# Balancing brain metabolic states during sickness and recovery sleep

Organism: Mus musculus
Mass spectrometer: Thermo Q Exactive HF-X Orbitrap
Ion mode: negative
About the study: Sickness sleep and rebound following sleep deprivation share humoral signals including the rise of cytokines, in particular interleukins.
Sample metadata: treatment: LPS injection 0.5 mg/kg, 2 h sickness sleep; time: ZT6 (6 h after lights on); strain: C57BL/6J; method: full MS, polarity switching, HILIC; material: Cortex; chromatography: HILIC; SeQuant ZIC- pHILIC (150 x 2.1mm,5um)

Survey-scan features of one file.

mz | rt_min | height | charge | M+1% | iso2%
85.0294 | 4.30 | 1.3e6 | - | - | -
315.0850 | 4.30 | 9.5e5 | - | - | -
143.1076 | 4.31 | 3.1e6 | - | - | -
166.9935 | 4.31 | 9.0e5 | - | - | -
129.0920 | 4.33 | 2.3e6 | - | - | -
285.0743 | 4.33 | 1.0e6 | 1 | 10 | -
235.0393 | 4.33 | 4.5e5 | - | - | -
123.0562 | 4.43 | 5.0e5 | - | - | -
72.9930 | 4.43 | 3.6e5 | - | - | -
71.0138 | 4.45 | 9.6e5 | - | - | -
92.0433 | 4.45 | 3.6e5 | - | - | -
133.0518 | 4.45 | 2.9e5 | - | - | -
279.1253 | 4.46 | 3.6e6 | - | - | -
69.0345 | 4.46 | 7.3e5 | - | - | -
163.0624 | 4.46 | 5.8e5 | - | - | -
130.0407 | 4.46 | 4.3e5 | - | - | -
159.0674 | 4.46 | 2.9e5 | - | - | -
138.0195 | 4.48 | 3.3e6 | - | - | -
85.0294 | 4.48 | 2.3e6 | - | - | -
297.1526 | 4.48 | 2.7e5 | - | - | -
135.0630 | 4.50 | 6.8e5 | - | - | -
101.0606 | 4.52 | 4.4e6 | - | - | -
239.0398 | 4.52 | 1.3e6 | 1 | 6 | -
147.0297 | 4.52 | 3.6e5 | - | - | -
143.1075 | 4.54 | 3.4e6 | - | - | -
219.1752 | 4.54 | 3.1e6 | - | - | -
177.0222 | 4.54 | 5.2e5 | - | - | -
383.0990 | 4.54 | 4.0e5 | - | - | -
410.1485 | 4.54 | 3.2e5 | - | - | -
422.1884 | 4.54 | 3.2e5 | - | - | -
101.0243 | 4.56 | 7.9e5 | - | - | -
155.0096 | 4.56 | 4.2e5 | - | - | -
238.0434 | 4.56 | 3.2e5 | - | - | -
85.0294 | 4.58 | 3.2e6 | - | - | -
109.0405 | 4.58 | 2.3e6 | - | - | -
174.0405 | 4.58 | 2.1e6 | 1 | 8 | -
69.0345 | 4.58 | 2.1e6 | 1 | 4 | -
83.0250 | 4.58 | 1.6e6 | - | - | -
132.0565 | 4.58 | 1.4e6 | - | - | -
91.0300 | 4.58 | 1.2e6 | - | - | -
71.0137 | 4.58 | 1.2e6 | - | - | -
163.0624 | 4.58 | 1.0e6 | - | - | -
120.0565 | 4.58 | 8.5e5 | - | - | -
92.0253 | 4.58 | 8.1e5 | - | - | -
133.0519 | 4.58 | 8.0e5 | - | - | -
145.0517 | 4.58 | 7.9e5 | - | - | -
121.0517 | 4.58 | 7.8e5 | - | - | -
148.0514 | 4.58 | 7.0e5 | - | - | -
136.0513 | 4.58 | 6.8e5 | - | - | -
82.0409 | 4.58 | 6.6e5 | - | - | -
171.0427 | 4.58 | 5.9e5 | - | - | -
105.0456 | 4.58 | 5.8e5 | - | - | -
134.0360 | 4.58 | 5.7e5 | - | - | -
150.0670 | 4.58 | 5.1e5 | - | - | -
171.0676 | 4.58 | 5.0e5 | - | - | -
110.0358 | 4.58 | 4.9e5 | - | - | -
186.0783 | 4.58 | 4.1e5 | - | - | -
118.0409 | 4.58 | 4.0e5 | - | - | -
147.0674 | 4.58 | 4.0e5 | - | - | -
122.0358 | 4.58 | 3.8e5 | - | - | -
149.0466 | 4.58 | 3.8e5 | - | - | -
131.0361 | 4.58 | 3.7e5 | - | - | -
177.0779 | 4.58 | 3.6e5 | - | - | -
175.0622 | 4.58 | 3.5e5 | - | - | -
81.0457 | 4.58 | 3.5e5 | - | - | -
111.0562 | 4.58 | 3.3e5 | - | - | -
82.0297 | 4.58 | 3.1e5 | - | - | -
108.0202 | 4.58 | 3.0e5 | - | - | -
107.0249 | 4.58 | 3.0e5 | - | - | -
162.0671 | 4.58 | 2.8e5 | - | - | -
138.0670 | 4.58 | 2.7e5 | - | - | -
146.0721 | 4.58 | 2.7e5 | - | - | -
121.0293 | 4.60 | 4.1e6 | - | - | -
93.0344 | 4.60 | 3.9e6 | - | - | -
255.2328 | 4.60 | 3.4e6 | - | - | -
278.1289 | 4.60 | 1.8e6 | 1 | 11 | 41
84.0090 | 4.60 | 1.2e6 | - | - | -
253.1290 | 4.60 | 1.2e6 | 1 | 10 | -
265.1477 | 4.60 | 1.0e6 | 1 | 15 | -
335.0788 | 4.60 | 7.2e5 | - | - | -
423.1847 | 4.60 | 6.7e5 | 1 | 21 | -
161.0624 | 4.60 | 6.1e5 | - | - | -
354.1396 | 4.60 | 4.8e5 | - | - | -
271.1396 | 4.60 | 4.6e5 | - | - | -
264.1085 | 4.60 | 4.0e5 | - | - | -
86.0247 | 4.60 | 3.6e5 | - | - | -
97.0405 | 4.60 | 3.3e5 | - | - | -
195.0871 | 4.60 | 3.2e5 | - | - | -
157.1231 | 4.61 | 4.2e6 | - | - | -
135.0783 | 4.61 | 1.1e6 | 1 | 7 | 21
103.0399 | 4.61 | 9.9e5 | - | - | -
169.0980 | 4.61 | 8.8e5 | - | - | -
112.9854 | 4.61 | 8.2e5 | - | - | -
181.0715 | 4.61 | 5.6e5 | - | - | -
123.0215 | 4.61 | 4.1e5 | - | - | -
135.0573 | 4.61 | 4.0e5 | - | - | -
179.0558 | 4.63 | 1.1e6 | - | - | -
135.0713 | 4.63 | 4.8e5 | - | - | -
135.0748 | 4.63 | 3.5e5 | - | - | -
129.0919 | 4.65 | 2.6e6 | - | - | -
135.0692 | 4.65 | 1.2e6 | - | - | -
135.0568 | 4.65 | 2.9e5 | - | - | -
134.0487 | 4.67 | 1.2e6 | - | - | -
135.0531 | 4.67 | 1.2e6 | - | - | -
135.0632 | 4.67 | 1.1e6 | - | - | -
126.9870 | 4.69 | 2.7e6 | - | - | -
79.9573 | 4.69 | 7.1e5 | - | - | -
195.0442 | 4.69 | 2.8e5 | - | - | -
106.9807 | 4.71 | 5.5e5 | - | - | -
126.9954 | 4.71 | 5.0e5 | - | - | -
405.1240 | 4.71 | 3.9e5 | - | - | -
96.9695 | 4.73 | 1.7e6 | - | - | -
123.0215 | 4.73 | 4.7e5 | - | - | -
387.1214 | 4.73 | 4.0e5 | 1 | 20 | -
117.0555 | 4.73 | 3.1e5 | - | - | -
299.0075 | 4.73 | 2.8e5 | - | - | -
219.1752 | 4.75 | 2.9e6 | - | - | -
336.0789 | 4.75 | 1.1e6 | - | - | -
135.0788 | 4.75 | 8.6e5 | - | - | -
79.9573 | 4.75 | 6.7e5 | - | - | -
144.0300 | 4.75 | 3.5e5 | - | - | -
121.0293 | 4.76 | 4.3e6 | - | - | -
138.0194 | 4.76 | 3.6e6 | - | - | -
125.9906 | 4.76 | 4.7e5 | - | - | -
135.0541 | 4.76 | 4.1e5 | - | - | -
372.1044 | 4.76 | 3.6e5 | 1 | 23 | -
369.0605 | 4.80 | 2.9e6 | 1 | 11 | 5
103.0147 | 4.80 | 7.1e5 | - | - | -
317.0179 | 4.80 | 6.7e5 | - | - | -
272.9718 | 4.80 | 2.7e5 | - | - | -
129.0919 | 4.82 | 2.4e6 | - | - | -
166.9934 | 4.82 | 1.1e6 | - | - | -
79.9573 | 4.82 | 6.8e5 | - | - | -
110.0246 | 4.82 | 6.1e5 | 1 | 10 | 40
136.0514 | 4.82 | 4.8e5 | - | - | -
133.0518 | 4.82 | 4.3e5 | - | - | -
163.0625 | 4.82 | 3.7e5 | - | - | -
136.0694 | 4.84 | 2.1e6 | - | - | -
126.9870 | 4.84 | 2.1e6 | - | - | -
101.0243 | 4.86 | 7.3e5 | - | - | -
101.0607 | 4.88 | 4.4e6 | - | - | -
219.1752 | 4.88 | 3.0e6 | - | - | -
85.0294 | 4.88 | 1.5e6 | - | - | -
245.0776 | 4.88 | 5.1e5 | - | - | -
315.0026 | 4.88 | 4.8e5 | - | - | -
454.1499 | 4.88 | 3.8e5 | 1 | 22 | -
121.0293 | 4.90 | 4.4e6 | - | - | -
93.0344 | 4.90 | 3.6e6 | - | - | -
174.0986 | 4.91 | 8.9e5 | - | - | -
143.1075 | 4.93 | 3.3e6 | - | - | -
219.1752 | 4.93 | 3.0e6 | - | - | -
96.9695 | 4.93 | 1.7e6 | - | - | -
119.0348 | 4.93 | 5.0e5 | - | - | -
124.9941 | 4.95 | 2.7e5 | - | - | -
76.9700 | 4.97 | 5.5e5 | - | - | -
83.0250 | 4.99 | 1.1e6 | - | - | -
163.0624 | 4.99 | 2.9e5 | - | - | -
81.0457 | 4.99 | 2.9e5 | - | - | -
91.0300 | 5.01 | 6.7e5 | - | - | -
161.0453 | 5.01 | 3.6e5 | - | - | -
105.0457 | 5.03 | 4.1e5 | - | - | -
328.0450 | 5.07 | 2.6e6 | 1 | 11 | -
107.0362 | 5.08 | 1.5e6 | - | - | -
85.0294 | 5.08 | 1.2e6 | - | - | -
91.0300 | 5.08 | 8.3e5 | - | - | -
92.0253 | 5.08 | 7.1e5 | - | - | -
145.0518 | 5.08 | 6.9e5 | - | - | -
120.0565 | 5.08 | 6.7e5 | - | - | -
163.0625 | 5.08 | 6.1e5 | 1 | 13 | -
121.0518 | 5.08 | 4.9e5 | - | - | -
134.0490 | 5.08 | 4.5e5 | - | - | -
133.0518 | 5.08 | 4.4e5 | - | - | -
131.0361 | 5.08 | 4.1e5 | - | - | -
130.0408 | 5.08 | 3.9e5 | - | - | -
171.0677 | 5.08 | 3.3e5 | - | - | -
157.0519 | 5.08 | 3.2e5 | - | - | -
159.0677 | 5.08 | 2.9e5 | - | - | -
147.0674 | 5.08 | 2.9e5 | - | - | -
138.0195 | 5.12 | 3.4e6 | - | - | -
76.9700 | 5.12 | 5.4e5 | - | - | -
322.1140 | 5.12 | 5.0e5 | - | - | -
166.9935 | 5.14 | 1.2e6 | - | - | -
173.0953 | 5.14 | 9.6e5 | - | - | -
147.0450 | 5.16 | 3.2e5 | - | - | -
193.0715 | 5.18 | 1.6e6 | 1 | 7 | -
189.0403 | 5.18 | 9.3e5 | 1 | 11 | -
156.0751 | 5.18 | 3.3e5 | - | - | -
146.0457 | 5.20 | 1.6e6 | 1 | 6 | -
84.0090 | 5.20 | 1.3e6 | - | - | -
85.0294 | 5.20 | 1.2e6 | - | - | -
123.0562 | 5.23 | 5.7e5 | - | - | -
173.0954 | 5.25 | 1.1e6 | - | - | -
91.0301 | 5.25 | 6.5e5 | - | - | -
111.0086 | 5.27 | 7.6e5 | - | - | -
91.0220 | 5.29 | 4.6e6 | - | - | -
101.0607 | 5.29 | 4.4e6 | - | - | -
121.0294 | 5.29 | 4.1e6 | - | - | -
219.1752 | 5.29 | 3.0e6 | - | - | -
217.0828 | 5.29 | 2.7e6 | 1 | 9 | -
129.0919 | 5.29 | 2.5e6 | - | - | -
